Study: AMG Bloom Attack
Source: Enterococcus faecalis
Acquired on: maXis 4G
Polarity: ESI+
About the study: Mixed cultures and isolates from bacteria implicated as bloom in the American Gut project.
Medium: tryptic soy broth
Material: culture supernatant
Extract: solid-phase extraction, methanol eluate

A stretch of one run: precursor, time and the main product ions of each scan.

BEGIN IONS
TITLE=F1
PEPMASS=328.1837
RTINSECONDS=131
86.085 3
104.039 2
169.113 9
197.105 13
229.127 100
230.130 12
328.184 23
END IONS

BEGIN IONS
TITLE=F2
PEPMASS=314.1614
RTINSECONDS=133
84.067 4
86.083 12
98.081 10
112.095 25
129.082 2
139.102 4
141.117 5
155.095 30
167.093 3
169.108 15
195.084 3
197.099 30
198.102 4
201.093 100
202.097 11
314.162 24
END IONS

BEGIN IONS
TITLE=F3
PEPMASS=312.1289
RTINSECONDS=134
83.043 7
84.062 4
86.078 4
110.073 4
120.056 4
122.071 13
139.094 100
140.097 7
153.071 3
167.084 64
168.087 8
195.073 99
196.077 14
201.082 5
284.140 13
285.138 2
END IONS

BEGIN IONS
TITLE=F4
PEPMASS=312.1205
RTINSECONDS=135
83.040 9
84.060 7
86.076 8
108.055 3
110.047 4
110.070 6
120.053 9
122.068 19
129.072 6
139.091 93
140.091 8
153.067 5
167.080 70
168.083 6
195.068 100
196.071 15
272.074 5
284.132 13
END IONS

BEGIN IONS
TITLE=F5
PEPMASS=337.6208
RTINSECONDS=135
84.023 11
84.061 67
86.076 35
110.044 12
116.043 100
117.047 10
120.053 44
129.073 43
136.044 52
181.092 14
183.105 12
226.074 7
229.102 7
233.077 9
233.117 9
244.109 13
261.062 8
299.142 29
END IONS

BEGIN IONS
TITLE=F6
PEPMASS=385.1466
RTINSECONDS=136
86.074 18
116.040 4
127.054 42
155.042 56
156.043 5
169.091 3
171.069 4
215.084 100
216.087 10
231.113 3
240.109 17
268.097 26
269.099 3
272.091 35
273.094 4
328.140 3
339.153 5
385.146 20
END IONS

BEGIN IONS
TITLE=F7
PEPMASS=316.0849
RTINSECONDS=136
84.058 7
86.074 20
104.026 19
112.057 15
120.048 7
129.068 9
141.065 6
157.068 6
183.078 18
188.046 27
195.028 7
200.100 22
213.032 12
227.057 6
229.095 34
255.044 12
272.067 100
273.068 12
END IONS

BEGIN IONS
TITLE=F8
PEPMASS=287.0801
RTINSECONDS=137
112.055 13
113.039 5
115.053 2
116.037 100
117.041 6
120.046 11
127.050 11
142.057 43
155.038 6
156.051 6
157.063 5
169.061 13
186.082 18
197.048 5
214.070 62
215.071 6
217.071 3
END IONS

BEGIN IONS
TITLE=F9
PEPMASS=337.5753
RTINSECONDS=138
84.018 8
115.050 2
130.009 20
136.033 15
143.073 72
144.076 6
147.030 22
171.060 19
227.032 12
233.056 20
234.060 2
244.054 100
245.056 12
261.043 16
268.082 4
END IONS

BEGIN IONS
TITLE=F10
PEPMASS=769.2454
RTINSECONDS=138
127.046 5
155.033 8
169.080 2
215.072 54
216.075 6
272.076 16
273.079 2
385.126 100
386.128 22
387.130 2
END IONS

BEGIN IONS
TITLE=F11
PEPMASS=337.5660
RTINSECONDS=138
84.015 7
115.047 3
120.041 2
130.006 17
136.029 10
143.069 79
144.072 6
147.026 20
171.055 18
227.027 12
233.050 20
234.052 3
244.047 100
245.050 11
261.036 15
262.037 3
268.075 4
END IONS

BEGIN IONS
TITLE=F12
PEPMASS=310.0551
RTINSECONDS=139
84.049 11
104.014 73
105.017 4
106.010 3
120.036 12
129.055 8
130.039 8
147.059 15
199.044 3
217.055 15
226.073 9
244.077 100
245.060 13
286.062 10
300.061 2
310.055 4
END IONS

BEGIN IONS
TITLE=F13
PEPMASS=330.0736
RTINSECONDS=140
84.046 6
86.062 23
100.071 6
104.011 8
118.040 5
128.056 100
129.055 8
157.072 7
167.051 6
175.038 7
185.057 12
195.037 17
203.005 5
213.040 29
217.034 26
244.071 8
284.086 6
330.073 21
END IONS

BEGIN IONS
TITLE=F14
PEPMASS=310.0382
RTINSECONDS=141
84.045 15
86.060 4
104.009 91
105.011 6
106.004 5
116.022 8
120.030 15
129.048 10
130.031 8
147.052 13
199.035 4
217.042 15
226.060 10
244.064 100
245.031 11
245.047 12
245.060 11
286.047 8
END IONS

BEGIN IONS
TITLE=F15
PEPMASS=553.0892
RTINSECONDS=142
86.057 6
120.027 6
129.991 7
136.015 4
147.011 19
169.058 5
183.067 12
197.041 2
211.051 12
227.002 5
244.021 100
245.007 26
246.007 3
283.018 4
310.076 7
343.047 7
440.053 4
553.089 86
END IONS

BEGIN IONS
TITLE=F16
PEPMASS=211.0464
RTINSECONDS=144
86.056 10
87.059 1
98.014 4
114.038 4
127.026 1
138.064 5
139.066 1
152.995 2
154.002 11
155.007 2
155.082 3
166.045 1
183.064 11
184.067 1
194.026 1
195.001 3
211.046 100
END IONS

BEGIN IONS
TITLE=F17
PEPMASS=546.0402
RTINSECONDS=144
116.016 21
136.012 45
143.051 12
171.033 5
183.065 13
211.046 11
215.038 11
233.021 51
234.022 7
261.003 71
262.005 10
268.043 15
279.005 10
286.044 59
287.046 7
376.013 100
377.016 21
431.030 8
END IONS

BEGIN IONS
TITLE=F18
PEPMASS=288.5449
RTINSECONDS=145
83.021 3
86.056 25
93.001 3
95.015 3
110.019 100
111.021 5
116.016 73
117.019 4
138.001 4
161.034 4
178.051 28
179.053 3
183.064 2
206.034 3
223.052 39
224.054 5
251.034 41
252.036 6
END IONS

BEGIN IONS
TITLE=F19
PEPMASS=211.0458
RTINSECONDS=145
86.055 12
87.057 1
98.014 5
114.037 3
126.018 1
138.063 5
139.065 1
152.995 2
154.001 9
155.008 2
155.081 4
183.064 11
184.065 1
194.025 1
211.046 100
END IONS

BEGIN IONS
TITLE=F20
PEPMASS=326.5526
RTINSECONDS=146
84.004 8
86.055 37
101.023 3
115.031 3
129.988 14
147.007 23
169.054 24
185.078 44
186.081 4
191.057 5
197.036 16
211.046 3
213.061 18
226.996 17
244.015 100
245.018 12
310.068 14
311.070 3
END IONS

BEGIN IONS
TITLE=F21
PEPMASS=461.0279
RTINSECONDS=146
86.055 3
101.022 3
104.003 3
110.019 14
120.024 3
157.024 12
178.051 5
183.063 2
205.004 14
223.051 7
229.048 100
230.049 11
232.986 4
251.033 16
360.027 2
433.087 4
END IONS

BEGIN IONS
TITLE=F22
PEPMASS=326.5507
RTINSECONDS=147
84.003 7
86.055 36
115.031 2
128.045 7
129.987 14
147.006 22
169.053 22
185.077 46
186.079 4
191.057 4
197.036 16
198.035 3
211.044 4
213.058 17
226.995 17
244.013 100
245.016 11
310.066 14
END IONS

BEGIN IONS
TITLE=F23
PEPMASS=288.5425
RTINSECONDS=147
83.020 2
86.055 25
93.000 2
95.014 4
110.018 100
111.020 6
116.015 74
117.017 5
138.001 4
161.032 4
178.049 27
179.052 2
183.063 3
206.031 2
223.049 40
224.051 4
251.031 47
252.033 6
END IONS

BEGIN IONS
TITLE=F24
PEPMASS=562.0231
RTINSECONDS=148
104.002 11
130.024 9
140.998 3
175.024 6
185.004 9
203.006 7
229.046 100
230.049 11
315.982 10
333.985 2
360.024 16
361.026 3
562.023 4
END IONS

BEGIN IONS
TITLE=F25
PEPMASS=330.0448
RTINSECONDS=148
86.054 16
118.029 5
120.022 6
128.045 100
129.047 8
143.049 6
157.058 7
167.037 7
171.031 11
175.024 6
185.039 15
195.020 15
213.022 30
217.016 31
244.998 19
268.037 7
284.061 6
330.045 21
END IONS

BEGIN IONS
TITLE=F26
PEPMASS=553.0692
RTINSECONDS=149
86.054 5
167.001 7
183.062 7
184.019 6
211.043 11
212.001 12
229.045 34
230.004 19
230.048 4
239.024 5
244.012 7
244.996 6
308.997 11
325.032 18
326.018 6
343.034 11
440.041 18
553.070 100
END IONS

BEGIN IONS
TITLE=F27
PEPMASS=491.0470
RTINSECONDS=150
86.055 5
116.014 4
120.022 29
136.010 25
183.024 6
199.012 11
217.029 16
226.994 10
229.009 19
229.045 100
230.048 12
235.030 12
245.010 23
263.012 9
344.016 52
345.018 9
373.991 13
391.992 5
END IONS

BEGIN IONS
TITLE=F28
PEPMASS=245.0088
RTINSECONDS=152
86.052 1
98.011 2
99.012 1
103.002 2
120.021 35
121.023 3
125.008 1
126.016 2
130.983 2
137.002 2
148.003 3
152.991 6
153.998 48
154.998 4
172.028 7
217.028 12
218.029 2
245.009 100
END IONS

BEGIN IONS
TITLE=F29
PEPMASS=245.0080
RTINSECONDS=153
86.054 4
98.011 3
103.001 1
105.015 1
111.970 1
120.021 34
121.022 2
130.984 1
148.002 2
152.991 5
153.998 34
155.004 4
170.009 2
172.026 6
217.028 12
218.030 2
227.989 1
245.008 100
END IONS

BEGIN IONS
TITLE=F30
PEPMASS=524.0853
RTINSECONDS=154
86.053 18
116.012 43
120.021 25
136.008 25
169.050 74
185.073 22
197.031 96
198.034 12
213.054 24
233.013 12
260.995 26
263.009 29
310.060 44
312.038 100
313.040 16
381.097 12
407.990 21
409.079 30
END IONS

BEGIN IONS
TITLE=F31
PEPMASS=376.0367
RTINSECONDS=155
86.052 6
103.002 3
110.015 4
116.012 4
120.020 41
121.022 3
178.046 2
183.056 4
185.073 4
217.026 14
223.046 3
229.040 100
230.044 10
245.006 17
246.006 2
251.025 2
279.031 2
376.036 33
END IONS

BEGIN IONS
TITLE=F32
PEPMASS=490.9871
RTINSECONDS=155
104.000 24
116.012 20
120.020 63
136.007 16
153.995 13
201.004 14
217.025 21
228.987 23
229.040 64
230.043 8
235.025 7
245.006 100
246.009 16
263.007 30
360.011 18
375.981 55
376.982 10
490.986 66
END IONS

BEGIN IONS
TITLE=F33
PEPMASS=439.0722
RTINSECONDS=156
86.052 49
98.010 7
116.011 24
120.021 7
155.003 9
183.058 60
184.062 9
197.029 10
211.038 100
212.038 11
213.051 10
229.041 35
310.059 11
324.066 47
326.045 49
327.046 10
342.070 17
439.073 83
END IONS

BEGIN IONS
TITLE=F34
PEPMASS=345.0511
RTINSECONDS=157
86.053 25
110.016 100
111.018 9
116.012 30
137.997 5
165.979 10
178.046 32
179.048 4
183.059 7
211.041 4
217.042 7
223.045 50
224.047 7
229.042 64
230.044 8
234.009 6
251.027 77
252.029 11
END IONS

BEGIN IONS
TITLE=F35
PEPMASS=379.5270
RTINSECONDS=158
84.003 28
102.005 50
118.029 100
120.023 32
143.049 61
169.016 14
171.031 55
183.026 17
199.013 29
217.030 90
218.033 13
226.994 66
229.009 36
245.011 82
268.038 47
326.015 23
344.019 72
345.020 12
END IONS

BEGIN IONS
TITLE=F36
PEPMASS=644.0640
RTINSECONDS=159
120.026 10
127.029 21
155.011 24
199.018 14
217.036 18
227.000 15
229.016 10
229.052 100
230.055 13
245.015 10
302.014 12
344.028 50
345.031 10
376.055 8
530.060 74
531.062 24
588.039 37
589.041 13
END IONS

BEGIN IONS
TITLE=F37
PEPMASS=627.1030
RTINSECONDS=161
116.024 3
120.033 8
127.035 12
155.020 29
183.078 5
217.047 18
218.049 3
229.064 50
230.023 3
230.068 7
245.031 7
286.064 17
383.078 56
384.080 14
385.083 3
399.049 4
530.086 3
627.102 100
END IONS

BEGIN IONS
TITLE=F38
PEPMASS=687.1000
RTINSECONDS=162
120.040 13
167.025 14
185.031 11
189.022 9
190.034 8
207.042 9
212.031 16
217.008 23
218.017 26
229.077 100
230.079 14
288.021 9
331.064 22
359.051 9
440.100 23
534.035 8
684.139 25
685.136 66
END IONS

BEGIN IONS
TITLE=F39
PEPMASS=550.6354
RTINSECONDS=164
86.071 6
116.037 7
120.045 6
127.051 4
136.036 21
155.036 16
183.098 11
213.026 10
217.071 12
229.089 8
230.048 100
231.035 15
235.077 18
245.057 12
252.065 5
263.064 10
337.128 12
365.113 20
END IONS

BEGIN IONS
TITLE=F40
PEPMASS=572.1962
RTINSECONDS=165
86.074 25
116.040 31
120.049 28
169.090 26
171.105 15
187.060 18
197.078 47
215.084 22
217.079 38
229.094 24
230.053 22
245.066 20
344.091 14
376.127 27
473.154 100
474.157 16
475.122 24
572.197 54
END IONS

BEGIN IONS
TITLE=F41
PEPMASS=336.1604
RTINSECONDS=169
86.082 53
98.046 8
120.062 100
121.065 9
126.037 4
132.081 25
171.126 24
172.128 5
182.091 4
183.104 23
195.085 7
197.098 5
199.115 18
217.102 7
279.130 4
294.140 5
296.154 13
314.135 6
END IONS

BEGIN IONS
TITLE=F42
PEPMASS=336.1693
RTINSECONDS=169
86.085 70
98.049 7
120.065 100
121.070 8
126.039 11
132.086 36
167.097 11
171.128 32
172.131 7
183.109 26
195.089 15
199.120 18
212.095 6
234.094 6
245.095 6
279.134 8
296.162 22
314.147 9
END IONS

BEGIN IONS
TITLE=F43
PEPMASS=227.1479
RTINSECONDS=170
86.085 49
87.088 3
88.089 1
95.001 2
111.099 1
114.077 7
121.061 1
125.057 1
126.069 1
154.139 8
179.961 1
182.131 13
183.073 3
183.137 4
199.156 13
200.173 2
211.090 1
227.148 100
END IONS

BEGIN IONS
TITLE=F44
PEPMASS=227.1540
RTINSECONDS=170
86.087 40
87.095 1
95.004 1
95.036 1
98.083 2
114.079 12
115.044 1
141.090 1
153.088 1
154.142 7
182.138 16
183.072 2
183.142 5
198.090 1
199.160 12
200.160 3
212.090 1
227.154 100
END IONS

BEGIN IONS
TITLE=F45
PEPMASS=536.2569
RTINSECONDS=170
86.086 5
116.060 5
120.068 4
183.096 5
183.133 2
195.093 5
215.118 3
227.080 3
229.133 35
230.136 5
244.106 6
245.103 3
308.132 6
326.176 100
327.179 17
END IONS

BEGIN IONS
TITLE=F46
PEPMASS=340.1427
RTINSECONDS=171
86.089 32
107.041 8
116.061 58
168.042 12
183.075 5
185.094 27
194.103 6
195.077 19
212.104 85
213.106 15
223.071 6
233.097 6
234.107 78
235.110 9
240.096 6
280.158 5
325.182 20
340.143 100
END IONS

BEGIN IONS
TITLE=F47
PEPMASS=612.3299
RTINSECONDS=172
120.075 19
171.142 21
174.059 100
175.061 12
199.099 14
199.136 26
217.124 20
227.094 16
229.146 15
230.104 28
245.110 20
259.145 32
287.138 59
288.143 9
298.201 13
342.170 17
344.168 45
583.302 20
END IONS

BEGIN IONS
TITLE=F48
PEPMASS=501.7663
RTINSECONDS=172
86.092 38
116.065 11
120.074 20
127.081 9
136.070 43
155.075 25
185.159 35
211.133 8
213.152 21
217.126 16
229.146 100
230.150 9
245.116 9
286.164 10
376.207 10
383.211 39
384.220 11
399.190 12
END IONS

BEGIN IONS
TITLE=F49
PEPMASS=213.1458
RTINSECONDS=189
79.054 2
81.076 2
86.095 2
87.101 2
99.063 2
107.087 2
112.077 2
140.160 2
148.058 3
150.137 2
156.157 2
158.060 2
159.117 3
184.143 2
185.069 2
195.137 2
201.079 1
213.145 100
END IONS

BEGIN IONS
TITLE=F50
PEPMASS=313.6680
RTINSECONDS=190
86.094 33
116.070 66
132.055 6
160.050 19
178.060 100
179.061 8
183.149 9
186.097 5
188.046 11
200.164 8
206.056 52
207.055 6
255.128 5
273.133 98
274.139 23
275.138 5
301.128 66
302.131 16
END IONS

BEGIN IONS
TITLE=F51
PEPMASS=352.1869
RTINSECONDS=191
84.043 4
116.072 3
123.055 17
137.106 3
150.085 2
179.118 82
180.120 13
194.120 4
207.112 7
235.108 100
236.111 17
352.186 62
END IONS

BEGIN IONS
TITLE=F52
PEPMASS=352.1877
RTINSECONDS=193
86.096 5
116.071 4
123.053 5
148.095 2
151.089 2
161.107 6
179.119 36
180.121 6
193.136 4
194.117 7
211.148 2
235.108 100
236.112 15
251.216 4
279.202 4
307.204 8
308.212 2
352.189 53
END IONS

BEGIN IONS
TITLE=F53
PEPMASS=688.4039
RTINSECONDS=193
151.120 7
193.170 27
221.163 30
224.090 9
229.154 25
230.160 9
244.130 58
245.129 10
249.160 100
250.165 21
251.102 16
326.209 40
327.213 12
336.196 9
364.186 10
440.254 81
441.255 18
447.192 7
END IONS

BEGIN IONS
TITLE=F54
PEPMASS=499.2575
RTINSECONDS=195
107.048 39
116.067 50
180.104 70
182.116 26
199.093 25
207.116 24
209.130 28
229.154 100
243.133 25
244.131 77
245.132 21
272.124 35
315.170 46
343.164 83
344.162 24
366.143 21
371.159 33
383.226 36
END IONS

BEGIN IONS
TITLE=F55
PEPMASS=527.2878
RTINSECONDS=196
86.096 3
116.071 2
145.064 6
172.076 13
182.061 2
185.049 3
200.070 100
201.073 10
229.156 25
271.145 39
272.149 5
299.141 50
300.144 8
303.175 2
END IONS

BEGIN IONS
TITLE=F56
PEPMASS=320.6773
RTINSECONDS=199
86.094 32
116.071 61
117.078 11
147.057 25
174.066 18
183.149 8
192.077 77
193.078 12
202.063 8
220.070 39
235.105 9
240.124 8
245.117 11
274.123 11
287.151 100
288.154 24
315.145 64
316.153 19
END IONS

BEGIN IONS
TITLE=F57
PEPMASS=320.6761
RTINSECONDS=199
86.094 34
116.069 99
117.070 18
121.105 14
144.048 13
162.083 13
174.065 12
192.077 47
220.073 27
232.102 16
248.161 13
274.107 13
287.151 91
288.155 23
290.143 21
304.149 15
315.144 100
316.144 15
END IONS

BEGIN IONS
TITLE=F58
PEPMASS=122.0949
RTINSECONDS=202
79.055 5
93.042 5
105.071 100
107.020 7
122.095 19
END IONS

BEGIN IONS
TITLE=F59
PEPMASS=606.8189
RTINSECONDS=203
86.096 14
120.078 13
127.086 10
133.059 14
136.075 85
154.120 9
155.082 25
183.147 19
217.135 8
230.113 100
231.117 21
245.120 10
337.221 27
344.181 17
365.217 35
472.242 13
583.319 10
594.324 13
END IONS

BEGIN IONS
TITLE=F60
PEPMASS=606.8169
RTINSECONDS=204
136.074 50
154.121 11
155.080 20
213.085 9
217.133 16
227.100 9
230.113 100
231.113 9
337.219 19
344.183 18
365.217 24
366.231 5
472.243 8
583.320 10
584.331 5
594.326 8
595.334 5
604.296 5
END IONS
